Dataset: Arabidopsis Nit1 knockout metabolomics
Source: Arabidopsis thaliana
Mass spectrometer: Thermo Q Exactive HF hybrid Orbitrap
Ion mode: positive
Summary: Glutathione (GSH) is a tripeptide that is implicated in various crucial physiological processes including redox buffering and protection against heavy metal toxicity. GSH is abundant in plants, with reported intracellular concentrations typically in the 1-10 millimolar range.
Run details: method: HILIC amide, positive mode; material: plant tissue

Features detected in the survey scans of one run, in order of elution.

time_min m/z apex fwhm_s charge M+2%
7.74 115.0868 1.0e6 3 - -
7.75 98.0602 3.4e6 3 1 -
7.75 505.2275 2.6e6 3 1 -
7.75 205.0822 2.0e6 2 - -
7.75 227.0641 1.4e6 3 - -
7.75 243.0381 1.2e6 3 - -
7.75 483.2456 9.9e5 3 1 -
7.75 521.2015 9.4e5 3 1 -
7.75 444.2234 8.9e5 3 1 -
7.76 205.1186 5.3e6 3 1 -
7.76 363.1667 2.7e6 2 1 -
7.77 132.0656 1.9e6 2 - -
7.77 365.0869 1.6e6 3 1 -
7.77 310.0782 1.6e6 3 - -
7.77 190.1440 1.5e6 9 1 -
7.77 240.0272 1.1e6 3 - -
7.77 266.0518 1.0e6 2 - -
7.77 337.1399 9.3e5 3 1 -
7.77 224.0532 8.6e5 3 - -
7.78 224.0768 4.2e6 4 1 -
7.78 202.0712 1.4e6 3 - -
7.78 554.1280 1.2e6 2 1 -
7.78 252.1081 8.0e5 5 - -
7.79 162.1126 1.6e6 3 - -
7.79 219.0978 1.0e6 3 - -
7.79 231.1706 2.4e6 2 1 -
7.79 81.0448 1.3e6 3 - -
7.79 114.0551 1.1e6 4 - -
7.79 296.0769 8.1e5 2 - -
7.80 74.0965 3.8e6 2 1 -
7.80 176.0556 2.3e6 2 - -
7.80 150.0763 2.1e6 4 1 -
7.80 214.0117 1.7e6 2 - -
7.80 198.0376 1.6e6 2 - -
7.80 460.1929 1.0e6 2 - -
7.80 143.0817 9.2e5 3 - -
7.81 132.0657 5.4e6 3 1 -
7.81 287.0378 1.1e6 2 - -
7.81 351.0692 8.1e5 5 - -
7.82 337.0900 5.4e6 4 1 6
7.82 445.1571 4.9e6 3 1 4
7.82 294.1010 3.2e6 2 1 -
7.82 187.1080 2.2e6 2 - -
7.82 327.0051 1.2e6 2 - -
7.82 335.0954 1.0e6 6 1 -
7.82 252.0904 8.1e5 3 - -
7.82 289.0493 2.1e6 3 1 -
7.82 344.1920 2.0e6 4 1 -
7.82 118.0653 1.8e6 9 1 -
7.82 129.0659 1.8e6 3 - -
7.82 149.0922 1.2e6 2 - -
7.82 207.0801 1.2e6 3 - -
7.83 137.0810 1.7e6 5 - -
7.83 428.1768 1.4e6 3 1 -
7.83 101.0599 1.1e6 5 - -
7.83 67.5228 1.1e6 3 - -
7.83 323.1639 1.0e6 3 - -
7.83 299.1340 9.1e5 4 - -
7.84 295.1405 6.8e6 3 1 -
7.84 118.0864 3.6e6 10 - -
7.84 74.0965 3.6e6 2 - -
7.84 235.1114 1.9e6 3 - -
7.84 352.2235 1.9e6 3 1 -
7.84 243.1818 1.7e6 3 1 -
7.84 740.2980 1.1e6 3 1 -
7.84 163.0901 9.4e5 47 - -
7.85 261.1085 2.2e6 4 1 -
7.85 516.2308 1.8e6 3 1 -
7.85 86.0601 1.6e6 2 - -
7.85 64.0190 1.4e6 3 - -
7.85 129.0370 1.2e6 51 - -
7.85 64.0201 9.5e5 2 - -
7.85 279.1015 8.1e5 2 - -
7.86 418.1349 9.6e5 7 1 -
7.86 247.0928 1.3e6 2 1 -
7.86 285.0488 8.4e5 2 - -
7.87 222.1161 3.3e6 3 1 7
7.87 169.0973 2.7e6 7 1 -
7.87 245.1499 1.9e6 4 1 -
7.87 232.1198 1.3e6 18 - -
7.87 120.0657 1.1e6 3 - -
7.88 213.0985 1.2e6 3 - -
7.88 302.1715 1.1e6 3 - -
7.89 150.0763 1.7e6 3 - -
7.89 355.1140 1.5e6 3 1 -
7.89 300.1082 9.8e5 3 1 -
7.89 138.0551 8.1e5 4 - -
7.90 464.2874 6.8e6 3 1 4
7.90 292.2023 3.3e6 3 1 -
7.90 148.0969 2.1e6 6 1 -
7.90 219.1342 1.9e6 4 1 -
7.90 276.1744 1.4e6 3 - -
7.90 116.0708 5.0e6 14 - -
7.90 200.1032 3.8e6 3 1 -
7.90 247.1292 1.7e6 2 1 -
7.90 348.1406 1.3e6 3 1 -
7.90 61.0400 1.1e6 16 - -
7.90 259.0217 1.1e6 4 - -
7.90 362.0863 1.0e6 3 - -
7.90 243.0480 9.6e5 4 - -
7.91 204.0870 4.2e6 3 1 -
7.91 74.0965 3.8e6 8 - -
7.91 529.2223 2.7e6 3 1 -
7.91 193.0710 1.9e6 5 1 -
7.91 261.1449 1.5e6 3 - -
7.91 84.0445 1.3e6 18 - -
7.91 345.0158 1.2e6 4 - -
7.91 329.0418 1.0e6 4 - -
7.91 425.1774 9.7e5 3 - -
7.92 180.0691 4.5e6 4 1 4
7.92 248.1132 4.3e6 2 1 -
7.92 166.0535 1.9e6 2 - -
7.92 230.1027 1.3e6 2 - -
7.92 406.1148 9.9e5 3 - -
7.92 234.1162 8.2e5 4 - -
7.93 149.0269 9.4e5 2 - -
7.93 115.0868 2.3e6 3 - -
7.93 147.0224 1.1e6 4 - -
7.93 234.1089 9.6e5 3 - -
7.93 162.0898 8.9e5 3 - -
7.93 316.1607 8.0e5 2 - -
7.94 100.0758 7.3e6 18 - -
7.94 84.0445 2.1e6 2 - -
7.94 183.0743 1.1e6 3 - -
7.95 269.1843 3.8e6 2 - -
7.95 375.1152 1.6e6 3 1 -
7.95 388.1819 1.1e6 4 - -
7.95 173.0924 8.6e5 3 - -
7.95 110.0272 8.2e5 3 - -
7.96 515.2605 6.5e6 2 1 6
7.96 258.1452 4.0e6 3 1 -
7.96 227.1142 3.4e6 2 1 -
7.96 136.0928 3.2e6 2 - -
7.96 233.1134 2.7e6 4 - -
7.96 471.1174 2.6e6 2 1 -
7.96 605.2056 2.4e6 2 1 -
7.96 235.1114 2.2e6 4 - -
7.96 212.1033 1.5e6 3 - -
7.96 323.1243 1.4e6 2 - -
7.96 254.0696 9.7e5 3 - -
7.97 86.0602 2.8e6 2 - -
7.97 206.0849 2.6e6 3 1 -
7.97 353.1346 1.1e6 3 - -
7.98 303.1378 1.6e6 3 - -
7.98 553.1439 1.3e6 3 1 -
7.98 224.0955 8.9e5 4 - -
7.98 241.0743 2.0e6 9 - -
7.98 365.1826 1.3e6 3 1 -
7.98 196.0641 1.2e6 9 - -
7.98 114.0552 1.1e6 8 - -
7.99 300.1293 3.7e6 4 1 -
7.99 332.1455 3.5e6 3 1 -
7.99 249.0374 3.5e6 5 1 9
7.99 118.0864 3.3e6 2 - -
7.99 337.1398 3.2e6 2 1 -
7.99 265.0679 3.1e6 3 1 10
7.99 136.0993 2.9e6 4 - -
7.99 304.1771 1.3e6 2 1 -
7.99 366.1696 1.2e6 3 - -
7.99 537.1698 8.3e5 3 - -
8.00 343.0431 5.0e6 3 1 6
8.00 394.1349 2.7e6 3 1 -
8.00 327.0690 2.2e6 3 1 -
8.00 173.0559 2.0e6 5 - -
8.00 322.1133 1.2e6 3 - -
8.00 258.0976 1.0e6 4 - -
8.00 262.1289 9.3e5 7 - -
8.00 266.1602 5.1e6 3 1 -
8.00 383.1316 9.1e5 3 - -
8.01 74.0965 3.0e6 11 - -
8.01 176.0669 1.5e6 3 - -
8.01 245.1500 9.1e5 3 - -
8.02 256.0819 6.4e6 3 1 -
8.02 120.0657 4.5e6 3 1 -
8.02 118.0864 3.5e6 12 - -
8.02 286.1764 1.6e6 5 - -
8.02 198.0488 1.1e6 2 - -
8.02 214.0228 9.3e5 2 - -
8.02 351.0693 9.2e5 6 - -
8.02 186.0764 9.1e5 3 - -
8.02 407.0780 8.3e5 3 - -
8.03 162.0762 6.7e6 5 1 -
8.03 280.1395 5.8e6 7 1 -
8.03 180.0869 4.8e6 5 1 -
8.03 203.1029 4.8e6 3 1 -
8.03 147.0765 3.6e6 8 1 4
8.03 541.1825 1.6e6 2 1 -
8.03 335.0953 9.6e5 7 - -
8.03 188.1032 8.7e5 5 - -
8.03 345.0158 1.3e6 8 - -
8.03 341.1349 9.6e5 3 - -
8.04 187.1556 4.2e6 3 1 -
8.04 510.2565 2.4e6 3 1 -
8.04 123.0653 1.1e6 2 - -
8.05 319.1140 4.2e6 3 1 -
8.05 357.0698 3.1e6 3 1 -
8.05 341.0961 2.9e6 3 1 -
8.05 184.1811 1.8e6 3 1 -
8.05 122.0813 1.1e6 3 - -
8.06 205.1186 5.3e6 3 1 -
